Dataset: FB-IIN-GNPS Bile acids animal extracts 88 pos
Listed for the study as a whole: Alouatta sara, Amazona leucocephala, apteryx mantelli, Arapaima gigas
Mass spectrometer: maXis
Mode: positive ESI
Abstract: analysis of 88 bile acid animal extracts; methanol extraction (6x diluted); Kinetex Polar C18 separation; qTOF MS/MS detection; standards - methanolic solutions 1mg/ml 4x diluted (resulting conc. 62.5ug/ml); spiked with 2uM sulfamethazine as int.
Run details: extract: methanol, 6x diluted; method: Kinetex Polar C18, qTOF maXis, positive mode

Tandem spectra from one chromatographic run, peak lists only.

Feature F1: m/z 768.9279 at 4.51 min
339.2645 = 58
464.2825 = 999
465.2856 = 290
466.2834 = 100
482.2919 = 52
486.2652 = 62
502.2296 = 67
504.2765 = 40
522.2871 = 192
523.2851 = 71

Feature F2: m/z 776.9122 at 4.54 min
201.1630 = 35
339.2703 = 42
464.2814 = 999
465.2859 = 357
466.2844 = 91
482.2921 = 92
486.2636 = 38
504.2761 = 64
516.2040 = 30
518.2003 = 338
519.2014 = 114
520.2009 = 38
522.2875 = 88
523.2861 = 36
536.2128 = 47
537.2172 = 36

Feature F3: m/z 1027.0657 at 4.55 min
464.2834 = 999
465.2840 = 335
466.2937 = 67
482.2911 = 358
483.2926 = 61
484.2964 = 46
486.2681 = 33
500.3045 = 163
504.2765 = 55
518.2034 = 69
522.2863 = 420
523.2908 = 178
524.2868 = 115
525.2874 = 34
536.2154 = 34
981.4737 = 52
982.4686 = 34
999.5941 = 77
1017.4925 = 34

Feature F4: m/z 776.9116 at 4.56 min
339.2738 = 50
464.2821 = 999
465.2850 = 270
466.2811 = 99
482.2893 = 85
486.2669 = 65
500.3037 = 32
504.2744 = 42
518.2026 = 271
519.2039 = 89
520.1976 = 41
522.2830 = 99
523.2884 = 97
524.2821 = 48
536.2131 = 59

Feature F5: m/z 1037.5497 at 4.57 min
339.2737 = 41
464.2823 = 999
465.2848 = 455
466.2878 = 161
467.2839 = 66
482.2964 = 159
483.2943 = 83
486.2639 = 229
500.3092 = 41
502.2267 = 165
503.2306 = 113
504.2760 = 190
505.2764 = 56
518.1971 = 54
520.2474 = 79
522.2892 = 574
523.2982 = 156
524.2861 = 38
538.2644 = 50
544.2742 = 117
545.2717 = 67
965.4996 = 299
966.5084 = 173
967.5021 = 145
982.4729 = 38
983.5241 = 60
1001.5308 = 48
1002.5274 = 42

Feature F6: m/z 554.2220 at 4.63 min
120.9583 = 31
184.0719 = 48
208.0615 = 31
239.1764 = 43
248.0996 = 32
400.3326 = 35
401.3224 = 34
438.2800 = 35
455.3075 = 171
456.3130 = 85
457.3263 = 287
458.3328 = 92
459.3090 = 44
473.3227 = 302
474.3268 = 77
475.3401 = 999
476.3437 = 219
477.3396 = 40
502.1695 = 51
516.1994 = 39
518.2057 = 345
519.2038 = 109
534.1996 = 40
536.2061 = 42
537.2159 = 34
538.2191 = 30

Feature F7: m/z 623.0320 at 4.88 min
204.9744 = 37
269.9363 = 40
287.9481 = 43
289.9423 = 67
291.9366 = 37
331.9543 = 112
351.9612 = 87
373.9649 = 45
393.9699 = 207
395.9650 = 35
413.9773 = 124
415.9713 = 136
455.9875 = 206
457.9838 = 59
475.9931 = 231
477.9891 = 402
478.9898 = 44
540.0059 = 999
541.0063 = 121
558.0154 = 335
559.0189 = 36
623.0326 = 944

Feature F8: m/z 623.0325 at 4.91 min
269.9380 = 39
287.9487 = 39
289.9432 = 66
290.9279 = 52
331.9532 = 109
333.9492 = 43
351.9609 = 89
353.9577 = 41
373.9626 = 46
393.9717 = 218
413.9763 = 149
415.9731 = 129
455.9881 = 200
457.9836 = 62
475.9942 = 247
477.9890 = 385
478.9885 = 39
540.0056 = 963
541.0102 = 118
558.0176 = 325
559.0175 = 41
623.0327 = 999

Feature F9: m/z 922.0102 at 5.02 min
140.0685 = 37
339.2714 = 14
356.2924 = 10
414.3035 = 52
415.2972 = 12
416.3007 = 11
431.2880 = 10
434.3647 = 23
471.3077 = 25
472.3029 = 311
473.3083 = 118
474.3116 = 42
475.1078 = 10
475.3415 = 49
476.3414 = 15
483.2686 = 11
494.2887 = 19
495.2882 = 17
502.2557 = 28
504.2595 = 10
530.2183 = 16
531.2830 = 13
545.2753 = 10
556.2797 = 14
677.9766 = 18
789.9871 = 19
869.5430 = 12
922.0093 = 999

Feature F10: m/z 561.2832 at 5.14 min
107.0488 = 41
131.0726 = 39
142.9385 = 999
144.9325 = 38
148.0053 = 104
280.1940 = 32
354.1653 = 32
365.3315 = 40
383.3241 = 95
439.2841 = 38
439.3195 = 227
440.3171 = 50
441.3291 = 139
443.3375 = 36
464.2841 = 46
486.2657 = 101
504.2486 = 32
512.7353 = 35
522.2606 = 168
523.2737 = 35
526.2992 = 76
528.3192 = 121
540.2637 = 157
541.2548 = 38
546.3178 = 51
559.1658 = 35
559.2678 = 171
561.2770 = 141

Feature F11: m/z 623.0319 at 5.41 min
269.9367 = 35
287.9473 = 46
289.9456 = 67
290.9267 = 50
291.9391 = 41
329.9565 = 43
331.9526 = 104
333.9497 = 46
351.9586 = 85
353.9564 = 47
373.9673 = 48
393.9698 = 206
395.9643 = 44
413.9765 = 156
415.9725 = 133
455.9867 = 208
457.9838 = 72
475.9939 = 252
477.9895 = 386
478.9885 = 46
540.0051 = 999
541.0095 = 119
558.0165 = 313
559.0173 = 49
623.0316 = 939

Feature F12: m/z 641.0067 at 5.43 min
123.0795 = 285
130.0352 = 292
153.0695 = 252
291.2382 = 259
582.0184 = 418
602.0197 = 999
603.0387 = 248
